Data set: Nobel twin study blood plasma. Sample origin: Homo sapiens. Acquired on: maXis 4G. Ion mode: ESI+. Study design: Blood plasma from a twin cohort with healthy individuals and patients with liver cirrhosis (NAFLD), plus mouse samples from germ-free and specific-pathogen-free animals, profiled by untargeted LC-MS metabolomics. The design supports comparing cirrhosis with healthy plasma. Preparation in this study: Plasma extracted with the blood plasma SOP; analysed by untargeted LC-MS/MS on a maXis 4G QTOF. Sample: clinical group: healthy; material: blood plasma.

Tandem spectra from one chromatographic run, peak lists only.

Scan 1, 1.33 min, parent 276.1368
Mass,int (%)
99.0495,7
100.1118,43
101.1140,5
127.0078,4
132.0583,5
167.0228,6
184.0542,7
232.0414,5
248.0328,4
276.1377,100

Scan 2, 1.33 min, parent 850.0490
Mass,int (%)
212.9167,8
216.9514,9
233.9226,9
348.9735,7
603.0104,7
675.9783,8
808.0026,100
809.0072,15
809.9974,11
850.0403,20

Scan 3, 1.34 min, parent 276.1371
Mass,int (%)
100.0922,3
100.1132,48
159.0296,4
179.0261,3
180.0454,3
220.0754,4
222.0715,3
228.1388,3
231.0200,4
276.1346,100

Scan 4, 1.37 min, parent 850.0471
Mass,int (%)
499.9505,8
500.4160,8
501.9417,9
563.9698,11
604.5193,8
676.9905,8
807.9965,100
808.9965,24
831.9258,8
850.0516,26

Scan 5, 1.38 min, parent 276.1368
Mass,int (%)
100.1128,74
107.0848,4
129.0090,5
132.0565,7
141.0090,4
184.0553,9
186.0512,4
215.9104,4
236.0419,4
276.1359,100

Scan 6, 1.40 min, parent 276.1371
Mass,int (%)
100.1135,48
101.1163,9
132.0578,5
138.0873,2
141.0095,5
163.0741,3
184.0529,13
215.9973,2
220.0715,3
276.1357,100

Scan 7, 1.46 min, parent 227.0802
Mass,int (%)
96.0048,22
130.0524,9
130.9792,10
159.9736,10
163.9393,13
186.9571,15
204.9989,11
210.0558,20
217.2652,10
227.0789,100

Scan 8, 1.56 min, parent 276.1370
Mass,int (%)
100.1124,55
101.1149,4
184.0536,10
186.0506,2
220.0736,3
276.1371,100

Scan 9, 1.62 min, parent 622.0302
Mass,int (%)
227.9259,7
247.9323,10
269.9373,4
291.9440,3
306.9418,3
331.9508,4
455.9902,3
477.9967,3
540.0126,12
622.0311,100

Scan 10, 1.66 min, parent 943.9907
Mass,int (%)
175.0412,17
336.8544,12
350.1408,14
507.4954,11
561.9673,9
674.1000,12
791.9024,10
889.4750,12
898.0705,11
944.0035,100

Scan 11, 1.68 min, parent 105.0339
Mass,int (%)
77.0396,12
105.0331,100

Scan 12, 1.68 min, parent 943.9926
Mass,int (%)
202.0510,11
224.0241,9
229.0864,9
279.9838,11
287.1362,9
353.9956,10
667.0466,14
670.4768,12
715.5604,9
943.9857,100

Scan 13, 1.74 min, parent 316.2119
Mass,int (%)
102.0913,43
103.0371,6
223.0983,8
227.9919,10
257.2446,6
263.0160,7
275.2575,10
277.0834,8
290.0414,7
316.2152,100

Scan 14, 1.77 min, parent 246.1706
Mass,int (%)
85.0274,37
85.0628,5
86.0974,8
130.0605,6
130.9442,4
144.1036,7
186.2366,4
187.1002,12
229.1762,4
246.1720,100

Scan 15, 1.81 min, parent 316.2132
Mass,int (%)
75.0078,4
102.0913,33
123.1191,18
171.0988,10
215.9859,4
234.1908,3
235.0338,3
243.0209,4
257.2486,5
316.2148,100

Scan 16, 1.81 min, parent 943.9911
Mass,int (%)
94.8803,45
287.1088,23
309.0830,18
430.0095,18
616.1461,15
797.3355,15
801.2371,16
844.8655,22
865.2373,15
943.9914,100

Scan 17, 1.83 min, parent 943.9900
Mass,int (%)
259.0775,17
287.1004,16
288.1033,16
312.0638,23
393.8361,20
426.3183,17
600.0776,17
654.2369,22
781.9954,16
943.9952,100

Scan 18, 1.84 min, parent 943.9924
Mass,int (%)
281.0564,10
309.0849,9
328.0558,10
353.0152,9
623.5479,12
714.4681,9
756.8990,10
828.0160,10
876.6099,9
943.9939,100

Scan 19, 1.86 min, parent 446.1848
Mass,int (%)
149.0839,22
170.9864,9
181.0575,15
196.0791,100
197.0815,18
225.0904,8
327.1633,8
372.1103,18
428.1705,25
446.1834,73

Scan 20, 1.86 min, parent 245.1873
Mass,int (%)
86.0952,100
102.9493,14
130.0510,14
132.1030,21
163.0772,12
170.0912,13
174.0766,12
219.0074,14
228.1574,12
245.1901,78

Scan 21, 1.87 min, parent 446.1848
Mass,int (%)
146.0585,9
149.0830,11
194.0590,12
196.0791,100
197.0811,28
372.1146,10
373.1087,9
428.1807,31
429.1844,9
446.1852,80

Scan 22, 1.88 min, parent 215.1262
Mass,int (%)
107.0473,8
123.0803,8
126.9715,9
150.1352,7
172.9622,13
175.9953,9
191.9744,7
197.1203,8
204.0494,7
215.1257,100

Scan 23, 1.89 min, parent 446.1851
Mass,int (%)
196.0782,100
216.0662,8
220.1238,7
231.0905,9
234.0048,8
252.1452,8
252.9951,8
372.1068,10
388.0765,9
446.1881,36

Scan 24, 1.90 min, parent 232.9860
Mass,int (%)
84.9601,10
129.0921,14
137.0948,9
153.0282,41
201.1149,10
207.0608,11
208.9693,10
217.1230,17
229.9617,12
232.9872,100

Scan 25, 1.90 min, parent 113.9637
Mass,int (%)
90.9275,6
90.9508,31
113.9628,100

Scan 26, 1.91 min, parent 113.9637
Mass,int (%)
100.9427,9
113.9635,100

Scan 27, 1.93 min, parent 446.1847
Mass,int (%)
196.0796,100
197.0847,20
252.1414,11
270.1532,13
372.1115,13
373.1216,6
390.1234,9
428.1784,9
444.1714,6
446.1841,75

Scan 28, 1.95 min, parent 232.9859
Mass,int (%)
84.9596,20
116.0179,13
136.0258,16
151.1136,10
153.0306,38
163.0241,12
167.0114,15
193.0685,12
193.9131,11
232.9842,100

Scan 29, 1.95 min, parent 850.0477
Mass,int (%)
232.9855,33
234.9760,6
382.0585,6
442.9861,14
451.9606,7
556.7370,7
706.5566,7
808.0058,100
809.0056,14
850.0382,7

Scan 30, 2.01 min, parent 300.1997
Mass,int (%)
101.0608,10
102.0928,21
123.1143,12
145.1466,13
203.1127,9
216.1241,31
227.1491,15
266.1288,9
285.1183,14
300.2020,100

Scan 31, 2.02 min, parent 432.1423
Mass,int (%)
113.0249,17
130.0663,10
131.0734,25
166.0406,12
167.0246,27
181.0653,13
183.0813,76
184.0518,43
186.0534,16
432.1443,100

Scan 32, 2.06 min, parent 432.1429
Mass,int (%)
131.0697,21
139.0339,17
159.0285,23
163.0033,18
184.0514,100
256.1129,24
267.0674,18
349.0442,17
397.1704,22
432.1415,93

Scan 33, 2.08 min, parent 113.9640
Mass,int (%)
90.9480,7
113.9638,100

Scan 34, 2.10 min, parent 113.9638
Mass,int (%)
85.0405,8
86.0636,8
90.9473,12
100.9434,8
113.9635,100

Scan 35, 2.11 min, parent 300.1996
Mass,int (%)
81.0689,5
102.0906,18
123.1168,15
145.0513,5
165.1142,4
193.1383,56
194.1388,4
202.1057,7
216.1237,7
300.1985,100

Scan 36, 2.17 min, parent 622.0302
Mass,int (%)
173.9809,4
246.9202,4
247.9332,6
288.9393,4
297.0572,4
393.9785,4
475.9903,4
477.9911,13
540.0100,7
622.0322,100

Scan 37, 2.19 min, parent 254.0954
Mass,int (%)
82.9472,14
123.0373,14
135.0082,14
154.0420,16
181.0873,25
195.1048,16
215.0185,17
226.9757,20
233.0530,14
254.0941,100

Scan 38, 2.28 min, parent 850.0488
Mass,int (%)
228.9096,14
235.9688,10
236.9616,12
238.9542,11
299.9283,11
696.0742,9
807.9988,100
808.0886,15
809.0024,25
850.0472,33

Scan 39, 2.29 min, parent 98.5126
Mass,int (%)
85.9952,39
86.9934,48
87.0064,100
88.0214,23
96.0107,78

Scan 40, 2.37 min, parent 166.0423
Mass,int (%)
84.9607,18
130.0675,49
131.0725,23
132.0800,15
136.0503,8
139.0279,11
149.0844,8
150.0223,12
162.0146,10
166.0437,100

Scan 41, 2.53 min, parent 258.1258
Mass,int (%)
115.0543,12
151.0334,13
168.0592,100
169.0606,9
170.0548,19
236.0018,12
238.1016,10
239.1007,14
240.1049,23
258.1294,70

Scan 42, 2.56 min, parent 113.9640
Mass,int (%)
86.0602,6
90.9467,5
98.0068,9
113.9642,100

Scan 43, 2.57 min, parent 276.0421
Mass,int (%)
133.0896,8
155.1029,7
168.9610,7
208.0932,7
210.0829,6
211.0930,10
215.9973,6
216.0533,6
229.9926,8
276.0440,100

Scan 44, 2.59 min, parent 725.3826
Mass,int (%)
132.0793,29
159.0934,32
251.1698,29
259.9886,21
299.0923,21
519.8074,22
559.7805,25
698.8542,23
698.9791,23
725.3823,100

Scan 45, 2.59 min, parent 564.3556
Mass,int (%)
89.0597,35
133.0861,56
144.0772,22
220.0556,22
296.0625,19
470.0399,21
501.8969,23
547.3392,81
548.3626,23
564.3541,100

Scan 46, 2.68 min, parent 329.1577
Mass,int (%)
135.9008,11
168.9358,11
181.0824,18
185.1165,15
194.0358,13
201.0398,11
205.0064,12
255.1199,43
327.1348,13
329.1618,100

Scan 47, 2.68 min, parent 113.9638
Mass,int (%)
90.9487,18
113.9628,100

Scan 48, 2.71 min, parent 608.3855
Mass,int (%)
89.0589,29
120.0772,10
133.0886,37
142.9803,10
179.0386,16
222.1498,14
389.4178,11
591.3575,24
593.3873,12
608.3785,100

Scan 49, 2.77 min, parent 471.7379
Mass,int (%)
86.0968,100
87.1015,9
110.0694,12
132.1017,60
169.0747,9
245.1855,22
296.1466,16
324.1455,11
397.1881,23
397.6916,8

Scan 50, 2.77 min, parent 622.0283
Mass,int (%)
247.9376,6
309.9561,5
311.9516,5
349.9659,6
351.9620,8
393.9646,6
455.9923,4
540.0038,14
558.0283,6
622.0303,100

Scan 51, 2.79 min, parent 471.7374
Mass,int (%)
86.0963,100
87.1026,29
132.1036,51
133.1070,21
195.0859,19
251.1396,27
296.1541,31
435.1765,27
455.1921,19
470.2156,18

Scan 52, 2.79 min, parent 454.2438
Mass,int (%)
115.0745,9
121.0643,100
122.0679,21
135.0852,15
220.0356,10
233.1594,13
325.9510,10
343.1583,9
395.1655,9
454.2476,99

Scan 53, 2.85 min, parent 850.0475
Mass,int (%)
244.9198,9
269.9460,12
431.9590,13
477.9250,12
708.8776,10
717.7507,10
807.9443,11
808.0079,100
809.0073,17
850.0490,32

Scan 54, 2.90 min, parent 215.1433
Mass,int (%)
85.0306,15
121.0642,41
138.0641,13
147.0794,59
159.0775,26
160.0855,16
172.9560,20
185.0821,13
186.0256,12
215.1461,100

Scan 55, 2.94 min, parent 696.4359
Mass,int (%)
89.0587,34
147.0178,15
156.0939,13
237.1399,12
291.0232,12
354.8681,13
394.8370,14
647.9680,13
679.4274,16
696.4441,100

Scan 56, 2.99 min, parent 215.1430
Mass,int (%)
91.1126,10
102.9729,10
108.0903,9
121.0645,16
131.9323,23
132.9336,9
133.9707,12
147.0781,18
213.1244,9
215.1418,100

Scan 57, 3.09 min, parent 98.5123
Mass,int (%)
78.0002,99
78.0235,64
85.0238,43
87.0019,81
96.0337,58
97.0082,100

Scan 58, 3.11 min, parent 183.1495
Mass,int (%)
113.9627,11
130.9672,8
141.9601,65
143.9946,8
156.1380,100
157.1404,12
159.0600,7
159.9688,31
160.9716,6
183.1516,84

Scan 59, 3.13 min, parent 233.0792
Mass,int (%)
95.0846,44
97.0656,50
125.9878,45
144.9586,45
156.1093,43
168.9414,67
169.9894,47
174.0607,43
188.1227,47
199.0595,100

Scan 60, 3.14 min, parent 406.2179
Mass,int (%)
113.0601,10
135.0452,11
239.7980,9
250.1177,9
298.1625,10
315.1890,12
334.1484,10
359.2325,10
372.0468,9
406.2189,100
